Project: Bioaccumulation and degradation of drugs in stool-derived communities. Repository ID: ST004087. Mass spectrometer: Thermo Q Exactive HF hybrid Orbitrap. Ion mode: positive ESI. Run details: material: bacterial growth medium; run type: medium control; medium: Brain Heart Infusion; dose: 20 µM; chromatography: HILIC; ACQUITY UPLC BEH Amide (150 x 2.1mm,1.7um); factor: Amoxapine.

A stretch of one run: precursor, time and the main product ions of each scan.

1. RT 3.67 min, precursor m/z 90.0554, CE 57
mass | Abund
----- | -----
72.0816 | 100
90.0555 | 98
72.0873 | 32

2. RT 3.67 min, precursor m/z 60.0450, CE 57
mass | Abund
----- | -----
60.0450 | 100
60.0814 | 3

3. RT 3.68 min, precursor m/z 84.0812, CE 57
mass | Abund
----- | -----
84.0813 | 100
56.0502 | 39
67.0549 | 4
80.0246 | 4
77.1104 | 3

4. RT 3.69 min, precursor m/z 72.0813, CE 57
mass | Abund
----- | -----
55.0549 | 100
72.0813 | 71
57.0579 | 45
56.0501 | 10
53.0392 | 6

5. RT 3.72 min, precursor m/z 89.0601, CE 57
mass | Abund
----- | -----
72.0452 | 100
61.0113 | 43
61.7767 | 43
79.0959 | 41
56.6413 | 37
66.4753 | 35

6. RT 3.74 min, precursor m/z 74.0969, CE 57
mass | Abund
----- | -----
74.0970 | 100
56.0501 | 17
57.0704 | 6
57.0341 | 4

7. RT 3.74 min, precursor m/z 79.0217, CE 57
mass | Abund
----- | -----
63.9983 | 100
79.0217 | 93
61.0113 | 23
62.0191 | 7
62.9905 | 4

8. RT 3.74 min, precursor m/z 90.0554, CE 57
mass | Abund
----- | -----
90.0555 | 100
72.0814 | 65
65.1674 | 33
52.9925 | 33

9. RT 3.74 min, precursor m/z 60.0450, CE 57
mass | Abund
----- | -----
60.0450 | 100
60.0814 | 4

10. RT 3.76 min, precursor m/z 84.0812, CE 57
mass | Abund
----- | -----
84.0813 | 100
56.0501 | 36
75.9996 | 5

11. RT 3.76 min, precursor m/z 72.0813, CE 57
mass | Abund
----- | -----
55.0549 | 100
72.0813 | 69
57.0579 | 45
56.0501 | 11
53.0392 | 5

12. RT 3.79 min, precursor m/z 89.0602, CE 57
mass | Abund
----- | -----
72.0449 | 100
61.5665 | 33

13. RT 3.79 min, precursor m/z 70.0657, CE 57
mass | Abund
----- | -----
70.0657 | 100
61.0106 | 2
60.6251 | 2

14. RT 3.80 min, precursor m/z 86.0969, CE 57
mass | Abund
----- | -----
86.0968 | 100
69.0703 | 84
69.0342 | 43
64.9167 | 34
